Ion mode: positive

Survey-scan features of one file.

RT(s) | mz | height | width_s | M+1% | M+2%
1610 | 221.043 | 2.8e5 | 25 | - | -
1610 | 229.141 | 2.4e5 | 75 | - | -
1610 | 188.067 | 2.2e5 | 47 | - | -
1610 | 243.019 | 1.7e5 | 35 | - | -
1610 | 184.485 | 1.6e5 | 35 | - | -
1614 | 201.976 | 6.7e5 | 38 | - | -
1614 | 205.086 | 4.1e5 | 16 | - | -
1614 | 382.223 | 3.9e5 | 69 | - | -
1614 | 145.551 | 3.5e5 | 35 | - | -
1614 | 287.157 | 3.2e5 | 113 | - | -
1614 | 202.016 | 1.8e5 | 19 | - | -
1614 | 112.018 | 1.8e5 | 82 | - | -
1614 | 171.099 | 1.8e5 | 35 | - | -
1614 | 183.078 | 1.7e5 | 44 | - | -
1617 | 255.970 | 2.7e5 | 72 | - | -
1617 | 143.959 | 1.9e5 | 94 | - | -
1620 | 186.058 | 5.2e5 | 44 | - | -
1620 | 284.911 | 2.8e5 | 25 | - | -
1620 | 203.971 | 2.6e5 | 41 | - | -
1620 | 158.986 | 2.0e5 | 25 | - | -
1620 | 187.081 | 1.9e5 | 22 | - | -
1623 | 205.086 | 4.0e5 | 19 | - | -
1623 | 157.083 | 3.3e5 | 53 | - | -
1623 | 188.054 | 3.2e5 | 25 | - | -
1623 | 177.034 | 3.0e5 | 57 | - | -
1623 | 145.954 | 2.1e5 | 16 | - | -
1623 | 207.648 | 1.9e5 | 31 | - | -
1623 | 206.631 | 1.9e5 | 50 | - | -
1626 | 203.085 | 3.6e5 | 50 | - | -
1626 | 293.175 | 2.9e5 | 41 | - | -
1626 | 241.884 | 2.6e5 | 16 | - | -
1626 | 382.723 | 2.0e5 | 16 | - | -
1626 | 199.013 | 1.8e5 | 22 | - | -
1626 | 202.012 | 1.8e5 | 44 | - | -
1629 | 145.549 | 7.1e5 | 13 | - | -
1629 | 219.019 | 4.5e5 | 35 | - | -
1629 | 279.159 | 3.1e5 | 56 | - | -
1629 | 182.190 | 3.0e5 | 94 | - | -
1629 | 182.962 | 2.7e5 | 78 | - | -
1629 | 224.144 | 2.4e5 | 60 | - | -
1632 | 203.971 | 3.1e5 | 13 | - | -
1632 | 228.161 | 2.8e5 | 75 | - | -
1632 | 238.050 | 2.5e5 | 25 | - | -
1632 | 270.022 | 2.5e5 | 82 | - | -
1632 | 362.326 | 2.3e5 | 25 | - | -
1632 | 223.064 | 1.7e5 | 38 | - | -
1636 | 275.164 | 4.2e5 | 53 | - | -
1636 | 215.139 | 3.7e5 | 25 | - | -
1636 | 225.091 | 3.6e5 | 47 | - | -
1636 | 243.884 | 2.5e5 | 66 | - | -
1636 | 214.119 | 2.2e5 | 35 | - | -
1636 | 219.986 | 1.9e5 | 16 | - | -
1636 | 239.162 | 1.4e5 | 28 | - | -
1639 | 201.976 | 6.6e5 | 22 | - | -
1639 | 141.959 | 5.2e5 | 60 | - | -
1639 | 188.054 | 4.1e5 | 60 | - | -
1639 | 382.223 | 3.8e5 | 19 | - | -
1639 | 202.996 | 2.7e5 | 22 | - | -
1639 | 218.044 | 2.3e5 | 66 | - | -
1639 | 107.541 | 1.9e5 | 28 | - | -
1642 | 199.169 | 7.1e5 | 13 | - | -
1642 | 186.981 | 5.0e5 | 53 | - | -
1642 | 207.159 | 4.8e5 | 35 | - | -
1642 | 157.083 | 2.9e5 | 66 | - | -
1642 | 197.014 | 2.7e5 | 107 | - | -
1642 | 113.964 | 2.6e5 | 41 | - | -
1642 | 174.034 | 2.5e5 | 38 | - | -
1642 | 145.954 | 2.1e5 | 63 | - | -
1642 | 186.118 | 1.8e5 | 44 | - | -
1642 | 201.993 | 1.8e5 | 19 | - | -
1645 | 111.020 | 5.4e5 | 41 | - | -
1645 | 227.033 | 5.0e5 | 13 | - | -
1645 | 199.168 | 3.9e5 | 28 | - | -
1645 | 307.190 | 3.1e5 | 104 | - | -
1645 | 182.985 | 2.8e5 | 57 | - | -
1645 | 144.982 | 2.5e5 | 44 | - | -
1645 | 159.969 | 2.3e5 | 85 | - | -
1645 | 174.957 | 2.3e5 | 31 | - | -
1645 | 160.989 | 2.2e5 | 25 | - | -
1645 | 236.669 | 2.1e5 | 53 | - | -
1645 | 1494.518 | 1.4e5 | 31 | - | -
1648 | 145.550 | 4.8e5 | 22 | - | -
1648 | 229.097 | 3.1e5 | 88 | - | -
1648 | 156.990 | 2.5e5 | 166 | - | -
1648 | 214.119 | 2.3e5 | 25 | - | -
1651 | 170.033 | 4.8e5 | 63 | - | -
1651 | 482.405 | 4.0e5 | 47 | - | -
1651 | 292.084 | 3.9e5 | 41 | - | -
1651 | 214.090 | 3.8e5 | 31 | - | -
1651 | 168.051 | 2.6e5 | 97 | - | -
1651 | 140.996 | 2.5e5 | 144 | - | -
1651 | 1492.886 | 1.9e5 | 31 | - | -
1651 | 170.096 | 1.7e5 | 16 | - | -
1654 | 381.755 | 7.1e5 | 25 | 47 | -
1654 | 219.019 | 3.7e5 | 44 | - | -
1654 | 206.631 | 3.1e5 | 22 | - | -
1654 | 159.019 | 2.8e5 | 47 | - | -
1654 | 171.099 | 2.4e5 | 47 | - | -
1654 | 461.363 | 2.0e5 | 53 | - | -
1654 | 215.618 | 1.9e5 | 41 | - | -
